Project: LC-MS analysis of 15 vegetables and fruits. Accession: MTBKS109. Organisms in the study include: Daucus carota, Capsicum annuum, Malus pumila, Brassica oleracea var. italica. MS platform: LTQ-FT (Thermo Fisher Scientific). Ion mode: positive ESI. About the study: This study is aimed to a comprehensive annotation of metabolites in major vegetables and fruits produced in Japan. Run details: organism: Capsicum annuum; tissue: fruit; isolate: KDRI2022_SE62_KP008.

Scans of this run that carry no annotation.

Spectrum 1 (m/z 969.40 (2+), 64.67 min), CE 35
- major (20-100%): 431.22	487.69	607.28	661.31	666.19	676.72	702.50	789.40	807.23	835.27	863.32	951.07
- minor (0-20%): 413.27	628.63	879.32

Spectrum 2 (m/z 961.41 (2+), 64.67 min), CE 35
- major (20-100%): 612.97	667.48	754.57	757.08	798.69	816.67	891.74	932.30	941.54	942.59
- minor (0-20%): 551.33	703.58	782.36	931.59

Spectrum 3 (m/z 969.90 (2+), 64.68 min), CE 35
- major (20-100%): 313.22	339.41	365.33	453.40	477.37	479.19	551.68	555.73	717.19	795.40	808.35	846.66	847.55	909.87	911.13	912.24	925.93	926.72

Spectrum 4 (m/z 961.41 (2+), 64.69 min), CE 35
- major (20-100%): 895.16
- minor (0-20%): 406.88	431.21	513.41	535.08	613.04	747.33	759.37	888.31	917.56	943.51	1041.06	1063.43	1223.15	1347.37

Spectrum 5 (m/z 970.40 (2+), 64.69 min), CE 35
- major (20-100%): 348.08	479.14	491.02	499.80	534.31	550.82	645.27	721.42	865.11	885.58	894.93	909.58	938.64	951.86	1056.53	1202.42	1507.83	1510.88

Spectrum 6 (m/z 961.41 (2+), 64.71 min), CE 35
- major (20-100%): 895.13
- minor (0-20%): 395.20	431.23	577.13	594.42	665.25	736.48	747.32	888.24	898.05	943.52	1040.94	1059.34	1063.33	1223.46

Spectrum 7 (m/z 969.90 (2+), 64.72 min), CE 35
- major (20-100%): 315.34	407.39	450.42	469.22	549.20	600.57	643.46	661.58	771.05	787.68	789.18	819.40	896.13	909.85	925.13	926.43	937.05	951.24

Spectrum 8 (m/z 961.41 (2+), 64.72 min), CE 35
- major (20-100%): 414.18	552.45	775.26	815.63	825.57	832.49	898.38	902.67	1102.34	1140.89	1146.50	1348.92	1493.92
- minor (0-20%): 861.55	874.18	910.17	917.10	1063.51

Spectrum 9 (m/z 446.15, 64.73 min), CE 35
- major (20-100%): 230.86	248.86	283.29	284.32	393.13	410.89
- minor (0-20%): 215.07	225.08	258.37	291.36	298.41	316.34	325.41	339.15	371.74	400.29	427.71	428.56

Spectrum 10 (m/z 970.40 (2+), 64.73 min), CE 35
- major (20-100%): 409.22	413.40	534.50	550.34	559.67	567.45	583.40	614.27	808.63	833.02	864.20	895.45	910.55	925.81	935.49	1205.64	1510.38
- minor (0-20%): 807.60

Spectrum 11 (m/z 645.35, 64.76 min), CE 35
- major (20-100%): 277.06	303.02	332.26	345.12	362.95	383.07	404.91	422.92	424.09	433.20	451.13	465.07	559.05	627.37	636.27
- minor (0-20%): 233.18	482.46	513.30

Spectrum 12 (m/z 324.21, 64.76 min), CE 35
- major (20-100%): 268.13

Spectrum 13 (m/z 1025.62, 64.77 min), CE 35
- major (20-100%): 314.97	386.20	399.37	503.23	558.87	653.26	683.28	699.61	721.18	755.24	789.01	843.08	861.40	879.58	945.77	951.44	973.42	981.54

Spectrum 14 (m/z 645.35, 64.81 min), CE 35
- major (20-100%): 276.99	344.98	363.00	404.92	422.88	483.29	583.29	607.99	627.23	636.37
- minor (0-20%): 278.22	303.17	318.97	336.69	559.02	582.19	609.35	613.62

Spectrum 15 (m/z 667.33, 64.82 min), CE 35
- major (20-100%): 363.18	365.13

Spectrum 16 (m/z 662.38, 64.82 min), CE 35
- major (20-100%): 379.28	470.18	483.40	544.59	612.64	619.43	620.68	626.66	643.40	644.27	644.93	645.56
- minor (0-20%): 272.50	305.41	491.31	501.46	523.33	630.54

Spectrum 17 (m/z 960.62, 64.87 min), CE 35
- major (20-100%): 316.32
- minor (0-20%): 458.37	788.88	798.37

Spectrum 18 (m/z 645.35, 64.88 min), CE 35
- major (20-100%): 277.00	344.96	362.78	373.07	401.61	404.87	408.92	422.97	429.31	465.45	483.12	499.13	509.66	511.29	583.49	627.33	636.28
- minor (0-20%): 525.48

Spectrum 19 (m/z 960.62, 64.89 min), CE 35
- major (20-100%): 316.28	317.31
- minor (0-20%): 281.43	725.27

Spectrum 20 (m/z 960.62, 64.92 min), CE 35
- major (20-100%): 316.32
- minor (0-20%): 668.45

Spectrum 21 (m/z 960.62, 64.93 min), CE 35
- major (20-100%): 316.16	900.94
- minor (0-20%): 280.16	298.26	317.45	536.71	619.41	633.28	687.56	774.65	842.56	917.25	942.99

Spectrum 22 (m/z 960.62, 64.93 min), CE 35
- major (20-100%): 316.19	317.32	354.25	388.90	405.34	613.03	620.27	643.17	741.16	896.13	930.38	944.56
- minor (0-20%): 413.39	711.40	717.65	793.50	934.41

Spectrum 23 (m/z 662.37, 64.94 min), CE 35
- major (20-100%): 373.29	405.05	448.53	600.20	608.16	612.25	642.28	644.17	645.47	662.17
- minor (0-20%): 270.91	315.56	385.06	397.01	445.22	494.61	501.50	575.18

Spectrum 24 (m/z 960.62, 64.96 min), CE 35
- major (20-100%): 316.30
- minor (0-20%): 280.04	874.63

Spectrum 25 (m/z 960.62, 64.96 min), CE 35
- major (20-100%): 316.30
- minor (0-20%): 298.29	309.31	317.44	341.00	369.12	445.32	598.53	633.46	652.53	657.37	880.35	891.56	903.71	943.55

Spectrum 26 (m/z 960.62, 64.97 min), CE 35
- major (20-100%): 316.27	317.25	318.21	639.89	654.45	747.48	895.49
- minor (0-20%): 298.63	299.24	555.39	607.36	625.62	748.16	780.31	817.47	877.48	896.29	944.35

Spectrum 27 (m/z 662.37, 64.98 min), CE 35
- major (20-100%): 316.50	352.56	376.97	417.18	440.16	442.32	455.96	514.67	518.09	572.68	606.36	618.33	627.37	632.63	635.84	644.21	645.67	647.90

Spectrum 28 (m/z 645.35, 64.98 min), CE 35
- major (20-100%): 232.97	251.15	278.14	316.32	345.70	363.08	364.00	384.45	422.77	423.97	479.11	483.99	485.55	494.67	544.22	549.71	603.05	628.44

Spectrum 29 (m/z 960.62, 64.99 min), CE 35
- major (20-100%): 316.18	317.24	674.92	840.76	889.32
- minor (0-20%): 299.30	318.34	690.19	747.56	800.26	895.20	896.03	907.71	944.88

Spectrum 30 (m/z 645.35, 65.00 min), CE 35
- major (20-100%): 247.98	276.92	365.09	382.15	391.19	395.52	405.88	424.16	439.26	464.14	466.06	484.22	498.13	548.61	586.38	600.64	627.50	628.71
